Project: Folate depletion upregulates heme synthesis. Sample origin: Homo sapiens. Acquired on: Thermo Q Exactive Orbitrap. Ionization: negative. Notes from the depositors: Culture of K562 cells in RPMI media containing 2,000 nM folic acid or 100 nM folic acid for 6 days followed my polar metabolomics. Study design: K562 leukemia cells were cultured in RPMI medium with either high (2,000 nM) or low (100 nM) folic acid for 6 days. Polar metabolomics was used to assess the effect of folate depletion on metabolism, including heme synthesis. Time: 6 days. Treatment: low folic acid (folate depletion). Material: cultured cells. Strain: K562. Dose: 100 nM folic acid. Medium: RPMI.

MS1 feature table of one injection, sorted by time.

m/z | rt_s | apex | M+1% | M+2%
152.035 | 232 | 2.7e5 | - | -
185.025 | 232 | 2.5e5 | - | -
215.067 | 232 | 2.4e5 | - | -
141.991 | 232 | 1.8e5 | - | -
428.045 | 232 | 1.4e5 | 8 | -
211.036 | 232 | 1.4e5 | - | -
246.061 | 232 | 1.2e5 | - | -
178.014 | 232 | 1.1e5 | - | -
146.017 | 232 | 9.8e4 | - | -
276.044 | 232 | 7.6e4 | - | -
157.123 | 234 | 4.7e5 | - | -
429.066 | 234 | 1.3e5 | - | -
248.973 | 234 | 1.2e5 | - | -
333.092 | 234 | 1.0e5 | - | -
291.072 | 234 | 8.7e4 | - | -
124.004 | 236 | 1.6e5 | - | -
255.062 | 236 | 1.5e5 | - | -
116.035 | 236 | 1.2e5 | - | -
265.056 | 236 | 1.1e5 | - | -
473.068 | 236 | 9.5e4 | - | -
311.168 | 236 | 9.2e4 | - | -
83.014 | 236 | 7.7e4 | - | -
168.082 | 236 | 7.7e4 | - | -
364.088 | 237 | 8.3e4 | - | -
99.009 | 238 | 6.7e5 | 9 | -
385.041 | 238 | 4.3e5 | - | -
188.020 | 238 | 3.1e5 | - | -
172.958 | 238 | 3.1e5 | - | -
282.025 | 238 | 2.5e5 | - | -
307.067 | 238 | 2.4e5 | - | -
210.002 | 238 | 2.0e5 | - | -
421.110 | 238 | 1.5e5 | - | -
259.057 | 238 | 1.5e5 | - | -
256.236 | 238 | 1.4e5 | - | -
314.015 | 238 | 1.3e5 | - | -
257.077 | 238 | 1.2e5 | - | -
246.033 | 238 | 1.2e5 | - | -
333.046 | 238 | 1.2e5 | - | -
376.089 | 238 | 1.2e5 | - | -
139.051 | 238 | 1.2e5 | - | -
267.014 | 238 | 1.1e5 | - | -
402.068 | 238 | 1.0e5 | - | -
154.087 | 238 | 1.0e5 | - | -
169.098 | 238 | 9.5e4 | - | -
123.020 | 238 | 8.3e4 | - | -
224.056 | 238 | 7.7e4 | - | -
367.031 | 238 | 7.5e4 | - | -
135.971 | 238 | 7.5e4 | - | -
287.052 | 240 | 3.5e5 | 19 | -
314.052 | 240 | 2.3e5 | - | -
139.999 | 240 | 1.5e5 | - | -
263.040 | 240 | 1.5e5 | - | -
181.062 | 240 | 9.1e4 | - | -
136.004 | 240 | 9.1e4 | - | -
463.081 | 240 | 8.5e4 | - | -
330.047 | 243 | 4.3e5 | 14 | -
261.061 | 243 | 2.9e5 | 10 | -
133.050 | 243 | 2.6e5 | - | -
200.056 | 243 | 2.4e5 | - | -
429.079 | 243 | 2.1e5 | 23 | -
290.088 | 243 | 9.5e4 | - | -
287.004 | 243 | 9.2e4 | - | -
311.052 | 243 | 9.1e4 | - | -
527.067 | 243 | 8.2e4 | - | -
468.099 | 243 | 7.7e4 | - | -
348.057 | 245 | 4.7e5 | 14 | -
331.031 | 245 | 2.9e5 | - | -
177.040 | 245 | 2.2e5 | - | -
420.078 | 245 | 1.7e5 | 31 | -
100.004 | 245 | 1.5e5 | - | -
240.012 | 245 | 9.4e4 | - | -
113.035 | 247 | 1.3e5 | - | -
110.036 | 247 | 1.1e5 | - | -
164.035 | 247 | 8.4e4 | - | -
231.051 | 249 | 6.6e5 | - | -
298.057 | 249 | 3.2e5 | 13 | -
213.051 | 249 | 3.0e5 | - | -
155.082 | 249 | 2.7e5 | - | -
103.040 | 249 | 1.2e5 | - | -
74.991 | 249 | 7.7e4 | - | -
219.014 | 251 | 3.3e5 | - | -
272.041 | 251 | 2.6e5 | - | -
155.046 | 251 | 2.6e5 | - | -
184.061 | 251 | 2.3e5 | - | -
252.070 | 251 | 1.1e5 | - | -
224.044 | 251 | 8.1e4 | - | -
129.019 | 253 | 6.3e5 | - | -
159.041 | 253 | 2.1e5 | - | -
368.110 | 253 | 2.0e5 | - | -
139.015 | 253 | 1.3e5 | - | -
75.026 | 253 | 1.3e5 | - | -
180.030 | 256 | 4.5e5 | 10 | -
205.035 | 256 | 3.5e5 | - | -
134.061 | 256 | 1.7e5 | - | -
251.077 | 256 | 1.3e5 | - | -
102.999 | 256 | 1.1e5 | - | -
353.099 | 256 | 9.6e4 | - | -
313.020 | 256 | 7.5e4 | - | -
249.051 | 256 | 7.4e4 | - | -
227.056 | 256 | 7.2e4 | - | -
226.036 | 258 | 7.3e5 | 13 | -
77.013 | 258 | 5.5e5 | - | -
141.067 | 258 | 5.4e5 | - | -
142.996 | 258 | 3.7e5 | - | -
163.014 | 258 | 2.2e5 | - | -
103.000 | 258 | 1.6e5 | - | -
197.056 | 258 | 1.4e5 | - | -
74.992 | 258 | 1.3e5 | - | -
359.073 | 258 | 9.9e4 | - | -
166.014 | 258 | 7.5e4 | - | -
320.070 | 260 | 2.8e5 | - | -
330.083 | 260 | 2.0e5 | - | -
159.030 | 260 | 1.9e5 | - | -
146.908 | 260 | 1.7e5 | - | -
329.062 | 260 | 1.2e5 | - | -
75.005 | 260 | 1.2e5 | - | -
862.586 | 260 | 9.2e4 | 58 | -
75.013 | 260 | 8.2e4 | - | -
443.047 | 261 | 1.2e5 | - | -
328.039 | 262 | 3.3e5 | - | -
241.035 | 262 | 2.6e5 | - | -
246.033 | 262 | 1.9e5 | 20 | -
178.880 | 262 | 1.1e5 | - | -
415.052 | 262 | 1.0e5 | - | -
263.004 | 262 | 8.3e4 | - | -
357.046 | 263 | 2.0e5 | - | -
192.051 | 264 | 6.6e5 | - | -
350.109 | 264 | 4.1e5 | 10 | -
232.046 | 264 | 3.6e5 | - | -
439.099 | 264 | 3.2e5 | 24 | -
248.049 | 264 | 2.1e5 | - | -
251.041 | 264 | 1.8e5 | - | -
130.014 | 264 | 1.1e5 | - | -
257.030 | 264 | 1.1e5 | - | -
343.078 | 264 | 1.1e5 | - | -
191.020 | 264 | 1.1e5 | - | -
276.072 | 264 | 9.9e4 | - | -
195.041 | 264 | 9.2e4 | - | -
323.062 | 264 | 9.1e4 | - | -
321.082 | 264 | 8.8e4 | - | -
148.906 | 264 | 8.6e4 | - | -
303.083 | 264 | 8.5e4 | - | -
253.046 | 265 | 3.2e5 | 12 | -
396.057 | 265 | 1.5e5 | 36 | -
437.214 | 265 | 9.2e4 | - | -
269.030 | 266 | 6.5e5 | 14 | -
132.012 | 266 | 5.3e5 | - | -
271.057 | 266 | 4.9e5 | 9 | -
217.035 | 266 | 2.6e5 | - | -
354.046 | 266 | 1.9e5 | - | -
242.067 | 266 | 1.9e5 | - | -
321.063 | 266 | 1.8e5 | - | -
322.077 | 266 | 1.8e5 | - | -
356.079 | 266 | 1.7e5 | - | -
254.998 | 266 | 1.4e5 | - | -
214.072 | 266 | 1.3e5 | - | -
325.068 | 266 | 1.3e5 | - | -
352.125 | 266 | 1.1e5 | - | -
262.056 | 266 | 1.1e5 | - | -
334.059 | 266 | 1.0e5 | - | -
345.094 | 266 | 8.4e4 | - | -
364.125 | 266 | 8.2e4 | - | -
234.008 | 266 | 7.9e4 | - | -
243.014 | 266 | 7.8e4 | - | -
211.036 | 266 | 7.5e4 | - | -
355.078 | 266 | 7.4e4 | - | -
419.047 | 266 | 7.3e4 | - | -
326.088 | 266 | 7.3e4 | - | -
305.062 | 268 | 7.9e4 | - | -
360.111 | 269 | 7.4e5 | 15 | -
216.051 | 269 | 7.4e5 | 10 | -
101.024 | 269 | 6.4e5 | - | -
206.067 | 269 | 6.2e5 | - | -
90.028 | 269 | 5.9e5 | - | -
357.075 | 269 | 5.4e5 | 30 | -
319.048 | 269 | 2.2e5 | - | -
386.969 | 269 | 2.2e5 | - | -
265.002 | 269 | 2.0e5 | - | -
359.114 | 269 | 1.9e5 | - | -
288.053 | 269 | 1.8e5 | - | -
146.082 | 269 | 1.6e5 | - | -
228.126 | 269 | 1.6e5 | - | -
240.085 | 269 | 1.5e5 | - | -
91.029 | 269 | 1.3e5 | - | -
171.030 | 269 | 1.2e5 | - | -
101.005 | 269 | 1.1e5 | - | -
312.035 | 269 | 1.1e5 | - | -
332.043 | 269 | 1.1e5 | - | -
294.073 | 269 | 9.3e4 | - | -
139.051 | 269 | 8.6e4 | - | -
178.982 | 269 | 8.3e4 | - | -
154.051 | 269 | 7.6e4 | - | -
287.021 | 269 | 7.3e4 | - | -
288.041 | 270 | 4.1e5 | - | -
425.003 | 270 | 3.9e5 | - | -
361.058 | 270 | 9.5e4 | - | -
304.067 | 271 | 4.3e5 | 18 | -
307.112 | 271 | 4.2e5 | 22 | -
318.083 | 271 | 4.0e5 | - | -
332.062 | 271 | 4.0e5 | 16 | -
373.104 | 271 | 3.9e5 | 28 | -
363.074 | 271 | 3.7e5 | 18 | -
477.069 | 271 | 3.5e5 | 22 | -
230.030 | 271 | 3.5e5 | - | -
135.030 | 271 | 3.0e5 | - | -
374.073 | 271 | 3.0e5 | - | -
363.038 | 271 | 2.9e5 | - | -
149.045 | 271 | 2.8e5 | - | -
350.073 | 271 | 2.1e5 | - | -
342.045 | 271 | 1.9e5 | 31 | -
281.041 | 271 | 1.9e5 | - | -
326.050 | 271 | 1.8e5 | - | -
169.062 | 271 | 1.8e5 | - | -
424.036 | 271 | 1.6e5 | - | -
291.053 | 271 | 1.4e5 | - | -
329.032 | 271 | 1.2e5 | - | -
88.040 | 271 | 1.1e5 | - | -
231.014 | 271 | 1.1e5 | - | -
476.073 | 271 | 1.0e5 | - | -
389.084 | 271 | 9.7e4 | - | -
332.976 | 271 | 9.7e4 | - | -
427.100 | 271 | 9.4e4 | - | -
443.095 | 271 | 7.9e4 | - | -
565.085 | 271 | 7.7e4 | - | -
245.048 | 271 | 7.7e4 | - | -
362.042 | 271 | 7.6e4 | - | -
357.094 | 271 | 7.4e4 | - | -
296.041 | 271 | 7.4e4 | - | -
414.068 | 271 | 7.3e4 | - | -
299.041 | 271 | 7.3e4 | - | -
446.094 | 271 | 7.3e4 | - | -
358.041 | 272 | 2.0e5 | - | -
317.051 | 272 | 1.6e5 | - | -
168.030 | 273 | 4.8e5 | - | -
110.976 | 273 | 4.6e5 | - | -
430.099 | 273 | 3.2e5 | - | -
387.057 | 273 | 2.5e5 | - | -
73.029 | 273 | 2.2e5 | - | -
685.204 | 273 | 1.7e5 | - | -
303.053 | 273 | 1.4e5 | - | -
218.067 | 273 | 1.2e5 | - | -
181.062 | 273 | 1.2e5 | - | -
315.036 | 273 | 1.1e5 | - | -
370.078 | 273 | 9.9e4 | - | -
342.598 | 273 | 9.3e4 | - | -
369.057 | 273 | 9.2e4 | - | -
388.089 | 273 | 8.4e4 | - | -
239.140 | 273 | 7.7e4 | - | -
399.057 | 273 | 7.2e4 | - | -
392.063 | 274 | 1.4e5 | - | -
186.029 | 275 | 6.7e5 | - | -
432.078 | 275 | 6.6e5 | 25 | 6
425.003 | 275 | 5.9e5 | - | -
301.076 | 275 | 5.8e5 | 19 | -
144.030 | 275 | 5.6e5 | - | -
199.072 | 275 | 4.6e5 | - | -
115.070 | 275 | 4.3e5 | - | -
112.004 | 275 | 4.3e5 | - | -
430.060 | 275 | 4.1e5 | 19 | -
393.046 | 275 | 4.0e5 | 15 | -
185.973 | 275 | 3.9e5 | - | -
194.530 | 275 | 3.9e5 | - | -
215.535 | 275 | 3.7e5 | - | -
88.004 | 275 | 3.1e5 | - | -
313.068 | 275 | 2.5e5 | 20 | -
260.041 | 275 | 2.0e5 | - | -
411.045 | 275 | 1.8e5 | - | -
127.999 | 275 | 1.8e5 | - | -
161.009 | 275 | 1.5e5 | - | -
225.051 | 275 | 1.2e5 | - | -
229.083 | 275 | 1.2e5 | - | -
146.046 | 275 | 1.1e5 | - | -
397.129 | 275 | 1.1e5 | - | -
163.051 | 275 | 1.1e5 | - | -
375.076 | 275 | 9.9e4 | - | -
441.115 | 275 | 9.5e4 | - | -
347.043 | 275 | 8.4e4 | - | -
292.067 | 275 | 7.7e4 | - | -
359.062 | 275 | 7.5e4 | - | -
544.091 | 275 | 7.4e4 | - | -
639.092 | 275 | 7.3e4 | - | -
356.062 | 276 | 4.1e5 | - | -
491.085 | 276 | 1.0e5 | - | -
218.030 | 277 | 7.2e5 | - | -
208.023 | 277 | 7.0e5 | - | -
385.061 | 277 | 5.3e5 | 17 | -
307.031 | 277 | 3.4e5 | - | -
413.082 | 277 | 3.3e5 | 17 | -
154.015 | 277 | 3.1e5 | - | -
303.036 | 277 | 2.7e5 | - | -
178.012 | 277 | 1.9e5 | - | -
101.061 | 277 | 1.5e5 | - | -
254.030 | 277 | 1.4e5 | - | -
392.084 | 277 | 1.3e5 | - | -
285.025 | 277 | 1.2e5 | - | -
582.107 | 277 | 1.1e5 | 23 | 9
337.067 | 277 | 1.1e5 | - | -
220.178 | 277 | 1.0e5 | - | -
198.004 | 277 | 9.7e4 | - | -
166.051 | 277 | 8.8e4 | - | -
339.200 | 277 | 8.7e4 | - | -
276.044 | 277 | 8.2e4 | - | -
154.087 | 277 | 7.9e4 | - | -
93.034 | 277 | 7.3e4 | - | -
342.097 | 278 | 2.3e5 | - | -
174.041 | 279 | 6.2e5 | - | -
186.052 | 279 | 5.6e5 | - | -
406.080 | 279 | 5.0e5 | 20 | -
186.069 | 279 | 3.2e5 | - | -
95.980 | 279 | 2.5e5 | - | -
604.101 | 279 | 2.1e5 | 30 | -
127.004 | 279 | 1.8e5 | - | -
190.072 | 279 | 1.7e5 | - | -
270.023 | 279 | 1.4e5 | - | -
365.073 | 279 | 1.3e5 | - | -
339.082 | 279 | 1.2e5 | - | -
405.083 | 279 | 1.2e5 | - | -
205.159 | 279 | 1.1e5 | - | -
82.030 | 279 | 1.1e5 | - | -
130.022 | 279 | 1.0e5 | - | -
243.014 | 279 | 8.6e4 | - | -
357.066 | 279 | 8.2e4 | - | -
275.021 | 281 | 7.6e5 | - | -
236.105 | 281 | 7.8e4 | - | -
241.083 | 282 | 4.0e5 | - | -
167.046 | 282 | 3.4e5 | - | -
185.974 | 282 | 3.3e5 | - | -
85.029 | 282 | 2.8e5 | - | -
70.030 | 282 | 2.3e5 | - | -
233.030 | 282 | 2.2e5 | - | -
406.039 | 282 | 2.1e5 | 29 | -
186.058 | 282 | 2.0e5 | - | -
340.067 | 282 | 2.0e5 | - | -
143.018 | 282 | 2.0e5 | - | -
189.048 | 282 | 2.0e5 | - | -
459.087 | 282 | 1.8e5 | - | -
227.201 | 282 | 1.5e5 | - | -
149.036 | 282 | 1.4e5 | - | -
319.598 | 282 | 1.4e5 | 35 | -
127.027 | 282 | 1.3e5 | - | -
373.089 | 282 | 1.3e5 | - | -
291.072 | 282 | 1.3e5 | - | -
118.051 | 282 | 1.3e5 | - | -
154.062 | 282 | 1.1e5 | - | -
193.061 | 282 | 1.1e5 | - | -
84.009 | 282 | 1.0e5 | - | -
310.057 | 282 | 9.5e4 | - | -
444.078 | 282 | 8.2e4 | - | -
347.062 | 282 | 7.5e4 | - | -
166.014 | 282 | 7.5e4 | - | -
317.062 | 282 | 7.3e4 | - | -
313.057 | 282 | 7.3e4 | - | -
151.051 | 284 | 2.7e5 | - | -
113.024 | 284 | 2.4e5 | - | -
153.030 | 284 | 1.9e5 | - | -
121.041 | 284 | 1.6e5 | - | -
256.236 | 284 | 1.3e5 | - | -
129.092 | 284 | 1.3e5 | - | -
401.084 | 284 | 1.2e5 | 34 | -
272.077 | 284 | 1.1e5 | - | -
434.094 | 284 | 9.3e4 | - | -
124.040 | 284 | 9.1e4 | - | -
123.056 | 284 | 8.4e4 | - | -
240.013 | 284 | 8.3e4 | - | -
622.113 | 284 | 7.2e4 | - | -
227.020 | 285 | 1.1e5 | - | -
138.020 | 286 | 5.0e5 | - | -
110.025 | 286 | 4.2e5 | - | -
378.085 | 286 | 3.2e5 | 24 | -
185.057 | 286 | 2.6e5 | - | -
119.035 | 286 | 2.6e5 | - | -
98.001 | 286 | 2.6e5 | - | -
176.056 | 286 | 2.5e5 | - | -
257.041 | 286 | 2.1e5 | - | -
163.025 | 286 | 2.1e5 | - | -
409.050 | 286 | 2.0e5 | 8 | -
423.066 | 286 | 1.9e5 | - | -
324.084 | 286 | 1.8e5 | 27 | -
268.046 | 286 | 1.7e5 | - | -
127.040 | 286 | 1.6e5 | - | -
349.078 | 286 | 1.6e5 | - | -
362.073 | 286 | 1.6e5 | - | -
337.041 | 286 | 1.6e5 | - | -
196.025 | 286 | 1.5e5 | - | -
269.077 | 286 | 1.5e5 | - | -
227.031 | 286 | 1.4e5 | - | -
458.122 | 286 | 1.4e5 | 27 | -
267.062 | 286 | 1.4e5 | - | -
227.067 | 286 | 1.4e5 | - | -
175.996 | 286 | 1.2e5 | - | -
420.078 | 286 | 1.1e5 | - | -
301.067 | 286 | 1.1e5 | - | -
139.999 | 286 | 1.0e5 | - | -
209.057 | 286 | 1.0e5 | - | -
377.086 | 286 | 8.9e4 | - | -
846.591 | 286 | 8.6e4 | - | -
196.061 | 286 | 7.6e4 | - | -
342.083 | 286 | 7.6e4 | - | -
311.052 | 286 | 7.3e4 | - | -
261.042 | 288 | 4.8e5 | 14 | -
